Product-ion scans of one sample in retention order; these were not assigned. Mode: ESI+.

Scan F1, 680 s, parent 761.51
117.08 3
124.07 4
133.08 6
141.15 10
177.10 3
185.17 3
200.11 3
221.14 3
239.62 5
250.16 3
257.24 3
259.21 5
265.17 4
303.15 5
351.09 4
416.24 3
477.23 4
535.27 3
536.26 3
720.85 3
721.85 5
723.85 4
728.94 3
737.87 5
758.47 4
758.55 3
761.51 100
761.68 4

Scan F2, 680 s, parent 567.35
79.79 7
117.08 9
155.73 7
158.55 8
158.96 8
168.03 8
173.04 7
181.59 7
189.09 7
228.16 10
305.08 9
317.17 9
331.19 8
362.13 10
373.19 8
388.81 7
399.57 8
473.28 8
503.10 8
504.28 8
545.36 7
564.34 8
565.43 10
567.02 7
567.29 7
567.35 100
567.45 27
567.53 7

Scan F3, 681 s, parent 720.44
133.07 7
134.08 6
141.15 4
147.09 7
156.74 4
177.10 6
188.09 6
199.08 5
199.11 5
199.19 5
205.12 4
213.09 5
215.18 4
233.15 5
243.21 5
250.66 5
257.23 4
301.25 5
317.17 4
331.19 4
375.19 5
401.21 4
431.23 5
589.99 4
596.32 4
625.01 4
718.49 5
720.44 100

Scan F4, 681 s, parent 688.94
117.08 46
133.07 83
141.15 100
175.12 38
177.10 49
199.08 52
203.06 64
221.12 40
235.16 52
250.66 31
258.22 31
271.13 42
272.17 43
287.23 34
343.19 30
345.72 49
362.76 39
389.17 34
401.22 37
418.21 43
431.24 30
447.22 46
517.31 34
527.34 33
592.32 36
621.38 35
679.40 30
687.41 84

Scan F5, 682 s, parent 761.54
117.09 6
133.08 3
141.16 6
161.11 4
175.13 5
195.11 3
199.20 5
205.13 4
265.18 3
294.19 4
309.20 4
345.21 3
359.20 3
403.21 3
453.33 3
477.25 3
535.29 3
539.98 3
593.33 3
691.45 3
719.89 8
722.89 3
737.45 3
737.90 5
739.90 5
761.15 3
761.55 100
761.81 3

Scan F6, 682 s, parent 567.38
133.08 8
155.73 7
159.96 7
171.17 8
172.00 11
173.06 9
192.57 7
196.07 8
206.12 7
207.12 7
240.06 7
242.16 7
249.03 7
255.39 7
275.05 10
317.18 9
373.20 12
401.10 7
505.32 8
517.81 8
564.37 9
565.35 10
567.02 16
567.38 100
567.47 13

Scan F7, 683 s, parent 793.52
133.08 10
141.16 8
148.39 8
151.24 11
171.16 10
177.11 10
186.10 8
197.09 8
197.12 8
202.58 9
215.16 11
215.19 10
235.67 9
235.80 10
265.18 8
287.21 10
331.21 10
388.22 11
415.13 8
555.35 8
729.90 8
790.51 11
790.84 10
791.11 9
791.17 13
791.55 15
793.51 100
793.83 9

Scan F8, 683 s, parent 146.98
53.43 6
53.97 5
56.87 5
58.96 4
67.36 5
85.11 4
93.05 5
96.89 5
100.70 5
103.96 73
103.98 4
104.96 7
105.95 41
106.96 5
107.94 5
110.96 6
121.94 4
121.97 96
122.97 8
123.96 100
123.99 7
124.97 5
131.96 68
133.96 69
134.96 6
147.09 4

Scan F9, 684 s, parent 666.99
102.07 8
117.09 8
133.09 6
138.04 5
141.16 10
171.17 7
199.09 6
219.16 8
227.13 6
249.20 10
260.12 5
309.28 6
311.30 14
339.23 9
345.22 7
373.21 6
403.24 7
459.29 7
473.32 6
507.42 8
522.04 5
540.01 6
601.49 6
622.03 100
623.04 9
663.45 7
664.44 13
665.45 9

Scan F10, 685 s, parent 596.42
84.43 11
103.07 14
104.78 9
115.52 10
130.98 10
131.09 10
133.09 21
141.16 13
158.04 10
173.10 9
174.06 9
183.44 9
191.13 10
219.91 10
228.17 15
273.16 20
277.20 10
311.31 13
317.19 10
331.22 9
375.19 12
390.20 10
430.80 10
445.30 10
497.28 11
583.01 11
594.41 12
596.42 100

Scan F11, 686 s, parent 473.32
88.19 5
96.09 6
114.01 5
150.01 22
175.00 7
190.04 5
199.06 5
200.06 79
201.06 12
202.06 31
203.06 6
204.01 5
212.13 6
247.97 6
253.10 5
257.94 6
258.79 6
267.11 16
268.12 21
273.09 7
326.31 6
335.18 17
368.19 6
371.66 5
458.53 6
471.36 10
473.32 100
473.40 12

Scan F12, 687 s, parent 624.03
477.99 5
540.01 11
558.02 4
622.03 100

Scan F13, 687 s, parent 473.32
139.92 6
144.87 6
150.01 10
157.18 6
160.00 12
160.99 6
162.00 6
177.11 8
188.07 6
190.07 7
199.05 7
200.06 45
202.06 20
208.11 8
212.05 6
229.96 6
244.79 6
252.88 6
267.11 7
269.12 11
270.12 7
282.11 6
335.17 11
374.74 6
395.15 7
407.26 7
471.36 19
473.32 100

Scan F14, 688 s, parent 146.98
58.49 4
73.88 4
100.96 7
103.96 57
105.95 44
111.33 5
118.97 5
121.84 4
121.92 4
121.97 100
122.97 7
123.96 48
124.97 8
131.96 55
132.96 10
133.96 50

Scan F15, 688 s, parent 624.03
455.98 4
475.99 4
477.99 7
540.00 13
558.01 4
622.03 100

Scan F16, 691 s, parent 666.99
49.37 5
114.09 5
117.09 8
133.08 5
141.16 7
153.04 6
169.19 6
199.09 12
232.61 6
235.18 8
249.17 8
279.22 5
311.29 8
336.16 5
339.23 6
357.23 7
387.23 6
408.01 6
413.97 6
477.99 8
530.19 5
541.01 6
567.31 6
622.03 100
623.02 18
663.35 6
664.10 7
665.43 5

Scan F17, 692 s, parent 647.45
117.09 16
133.08 15
134.02 15
172.10 17
188.11 15
199.16 15
221.14 16
225.10 16
242.10 18
261.23 16
310.17 18
311.16 24
313.57 15
330.81 15
375.25 15
378.22 17
387.23 21
411.31 17
435.54 15
441.75 16
478.79 15
490.66 15
499.97 15
594.67 20
645.00 28
645.08 20
645.50 17
647.46 100

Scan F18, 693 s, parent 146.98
47.35 5
47.99 6
56.34 9
64.76 7
87.05 5
94.98 6
103.95 92
104.01 6
104.89 5
104.96 9
105.95 56
110.46 6
111.01 8
111.46 6
112.96 11
113.96 9
121.06 7
121.97 100
122.97 5
123.96 96
124.97 7
130.97 6
131.96 77
132.96 11
133.96 50
134.97 5
135.04 6
144.96 5

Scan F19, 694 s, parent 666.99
133.08 9
177.11 15
182.56 5
192.14 5
193.45 5
197.11 5
221.79 5
232.05 5
241.81 4
254.15 5
259.23 4
289.05 6
289.17 6
296.05 5
305.15 5
352.81 6
362.12 5
375.24 5
477.99 5
507.41 5
540.00 5
558.02 10
573.34 4
581.80 6
609.74 5
622.03 100
623.03 19
665.44 6

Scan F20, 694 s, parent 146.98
50.82 6
52.18 6
63.05 6
72.82 4
81.73 4
103.95 57
104.89 5
105.58 4
105.95 26
111.46 4
112.95 6
113.96 5
121.97 100
122.97 11
123.76 4
123.96 47
124.97 11
130.96 4
131.96 68
132.96 4
133.91 4
133.96 58
141.87 4
144.98 5

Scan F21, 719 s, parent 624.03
477.99 5
540.00 11
622.03 100

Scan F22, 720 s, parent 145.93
73.54 5
90.99 7
103.26 5
103.96 81
104.96 5
105.63 4
105.71 5
105.95 20
105.98 5
110.96 5
112.96 5
114.97 6
118.97 6
121.81 4
121.97 46
122.97 8
123.96 68
124.03 5
124.97 5
131.96 100
132.96 6
133.96 31
135.91 5

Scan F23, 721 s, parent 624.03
477.99 5
540.00 12
558.01 4
622.03 100

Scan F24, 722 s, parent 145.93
46.69 9
94.72 6
97.99 5
99.63 7
103.96 100
104.03 5
105.95 42
116.97 6
118.97 6
121.97 81
123.96 91
126.99 6
128.97 4
130.97 5
131.96 60
133.96 63
133.99 7
134.95 5
137.64 6
143.88 4

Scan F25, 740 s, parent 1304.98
126.06 5
232.93 5
273.12 4
348.88 5
461.72 5
583.01 6
602.00 6
622.03 6
681.95 6
683.94 25
684.95 6
685.95 7
701.96 100
702.08 5
702.96 17
703.96 47
704.96 10
711.95 17
713.02 5
713.95 10
714.97 7
779.40 5
839.68 4
850.22 4
871.37 4
1162.26 5
1291.29 4
1304.99 13

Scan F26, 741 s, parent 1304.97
441.15 4
499.90 4
602.03 6
617.91 5
683.94 14
684.94 5
685.94 6
701.96 100
702.96 16
703.96 27
704.96 7
711.96 14
713.94 4
819.83 5
911.83 6
1293.79 5
1304.98 5

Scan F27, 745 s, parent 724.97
97.03 8
124.17 9
206.94 11
210.72 11
258.22 10
306.91 8
431.70 8
448.80 8
503.04 8
532.75 9
535.92 11
548.76 9
562.01 10
582.01 16
602.02 11
636.57 9
637.94 9
663.97 8
681.95 14
683.94 18
684.01 10
701.64 8
701.96 100
702.96 19
703.95 35
711.96 20
713.95 13
724.97 11

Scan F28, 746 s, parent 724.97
141.00 7
145.00 7
174.91 7
276.33 9
320.83 7
332.22 7
409.37 7
414.95 7
438.74 6
445.84 7
474.26 7
519.65 8
562.01 8
576.05 7
582.02 10
602.02 8
614.20 7
619.59 7
639.94 8
681.95 17
682.95 12
683.95 12
701.96 100
702.96 16
703.96 24
704.96 9
711.95 33
713.96 12

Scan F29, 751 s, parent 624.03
540.00 11
622.03 100

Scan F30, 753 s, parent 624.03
477.99 4
540.00 11
558.01 4
622.03 100

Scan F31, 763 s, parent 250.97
87.03 12
106.62 11
113.96 15
114.96 14
115.96 100
116.96 17
118.00 9
130.97 11
133.97 26
134.97 13
143.69 15
148.60 13
160.90 11
165.93 10
167.91 12
173.40 11
174.90 10
177.91 11
185.92 13
192.92 11
200.06 9
202.97 10
204.94 12
210.96 9
213.97 9
217.90 9
237.06 9
245.90 9

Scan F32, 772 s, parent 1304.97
582.02 4
622.03 5
683.94 14
685.95 7
701.96 100
702.97 24
703.96 38
704.04 6
704.96 5
711.96 20
712.96 5
713.95 9
1304.97 13

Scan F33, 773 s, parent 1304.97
602.03 6
622.01 4
622.06 4
663.93 6
681.95 6
683.95 14
684.95 4
685.94 7
701.96 100
702.96 26
703.96 47
704.96 7
705.96 8
711.95 15
712.96 8
713.96 7
1304.97 13

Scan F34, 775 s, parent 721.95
46.55 10
150.94 9
295.19 10
345.06 11
386.25 12
425.78 10
452.21 10
465.74 10
466.77 10
497.00 10
504.15 13
537.04 9
548.04 10
561.00 10
562.28 11
567.86 12
582.01 24
614.73 11
626.98 12
637.94 11
642.71 9
681.95 20
682.00 10
683.95 36
701.96 100
702.96 21
711.95 36
711.96 23

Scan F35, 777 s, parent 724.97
165.16 9
210.98 8
217.82 10
269.08 8
289.79 8
318.79 8
352.16 8
373.96 8
409.93 9
536.02 10
582.02 10
583.01 10
602.03 15
639.98 10
681.97 15
682.97 13
683.95 27
685.95 14
701.96 100
702.07 10
702.96 29
703.96 51
704.96 12
711.95 21
712.96 12
713.95 12
714.02 8
724.98 11

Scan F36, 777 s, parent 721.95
102.07 9
213.90 9
246.86 13
316.35 13
334.53 9
433.88 10
452.76 9
510.14 10
517.89 14
536.78 9
571.64 12
574.70 9
588.00 11
601.24 9
602.01 11
622.01 14
623.99 11
637.96 15
643.59 9
663.93 13
669.48 10
676.95 9
681.95 24
682.11 12
682.99 13
683.94 19
701.96 100
702.97 12

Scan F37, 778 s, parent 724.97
352.02 8
396.27 8
475.98 9
498.00 8
540.99 12
563.78 8
565.26 8
566.66 8
576.89 8
582.02 10
602.01 14
602.62 10
617.94 9
637.95 10
666.92 11
669.50 9
671.50 8
681.95 16
683.96 35
684.95 10
685.94 13
701.96 100
702.96 20
703.96 68
704.06 10
704.95 8
711.96 20
724.99 10

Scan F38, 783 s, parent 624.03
477.99 4
540.00 12
622.03 100

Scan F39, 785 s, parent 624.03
477.99 4
540.00 11
558.01 4
622.03 100

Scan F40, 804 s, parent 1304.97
164.96 4
201.98 4
582.02 4
602.03 5
612.78 4
664.95 4
681.95 6
683.94 21
684.08 5
685.95 7
701.96 100
702.96 15
703.96 64
704.96 6
711.96 27
712.95 4
713.95 16
717.10 4
1038.90 6
1304.98 21

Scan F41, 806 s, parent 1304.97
571.82 4
617.20 5
683.95 15
685.94 5
686.07 6
686.94 6
701.54 4
701.96 100
702.97 14
703.96 45
704.96 6
711.95 16
712.97 5
713.96 5
1304.98 12

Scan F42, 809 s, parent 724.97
167.07 6
195.07 7
213.08 6
246.12 7
258.00 12
314.01 6
338.20 6
412.16 7
433.80 6
453.99 6
475.00 7
484.12 7
561.94 6
562.01 13
568.66 6
582.02 11
602.01 10
681.96 15
683.96 24
701.96 100
702.95 22
703.96 32
704.09 7
704.96 8
711.97 10
712.96 7
713.95 19
724.98 10

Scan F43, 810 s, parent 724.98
123.96 9
149.13 8
236.93 9
372.83 10
393.96 9
401.12 8
416.46 9
437.74 8
442.94 9
459.86 13
478.67 10
540.99 9
582.01 22
602.02 15
617.69 9
681.95 13
683.96 17
685.84 12
685.94 16
701.96 100
702.96 31
703.95 32
704.16 13
704.95 8
711.96 32
712.97 8
713.95 9
724.97 11

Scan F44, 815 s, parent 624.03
477.99 5
540.00 14
558.02 4
622.03 100

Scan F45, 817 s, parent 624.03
477.99 5
540.01 12
558.01 5
622.03 100

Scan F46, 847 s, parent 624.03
477.99 6
540.00 15
558.02 4
622.03 100

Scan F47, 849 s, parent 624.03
477.99 5
540.01 14
558.01 5
622.03 100

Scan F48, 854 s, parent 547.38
117.09 10
125.03 9
125.26 10
127.99 9
133.93 10
183.06 11
197.13 13
203.07 11
223.14 9
265.01 10
274.87 9
288.16 10
288.97 10
292.06 9
339.11 9
344.06 9
345.20 11
361.92 9
363.83 10
452.07 10
494.00 10
495.00 9
499.26 10
509.65 10
544.45 9
545.39 24
545.87 12
547.38 100

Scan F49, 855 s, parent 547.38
99.08 10
113.09 9
121.06 11
124.93 12
133.97 11
136.08 10
166.94 15
189.03 11
201.95 9
207.86 10
212.21 10
227.09 10
240.23 10
253.01 12
263.97 10
272.86 12
313.21 10
364.91 11
370.87 12
437.94 12
439.82 12
454.81 10
493.97 10
544.43 10
545.33 18
545.39 34
547.38 100
547.45 19

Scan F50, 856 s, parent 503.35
54.84 11
82.35 10
177.83 9
183.02 9
185.97 10
209.07 11
211.94 11
214.02 10
230.85 10
242.11 10
245.06 10
256.71 10
268.30 10
278.22 9
290.91 11
312.32 25
317.12 9
319.86 9
332.90 9
335.18 9
345.17 10
369.02 9
383.76 9
461.06 10
489.43 10
500.46 9
501.37 14
503.35 100

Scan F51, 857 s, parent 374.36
97.10 9
100.07 10
102.09 19
105.95 9
133.09 10
146.12 9
148.54 10
158.98 9
163.06 12
172.09 10
172.87 10
193.94 10
199.89 9
263.25 13
268.30 42
269.30 11
278.93 11
311.71 10
312.33 100
313.33 42
314.33 12
323.83 9
327.19 9
351.30 10
371.27 10
372.28 12
372.37 10
374.36 92

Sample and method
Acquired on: maXis
Run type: blank
Method: aqueous extract, maXis
Study: Human dataset
Tags: Human, Gastrointestinal tract
Repository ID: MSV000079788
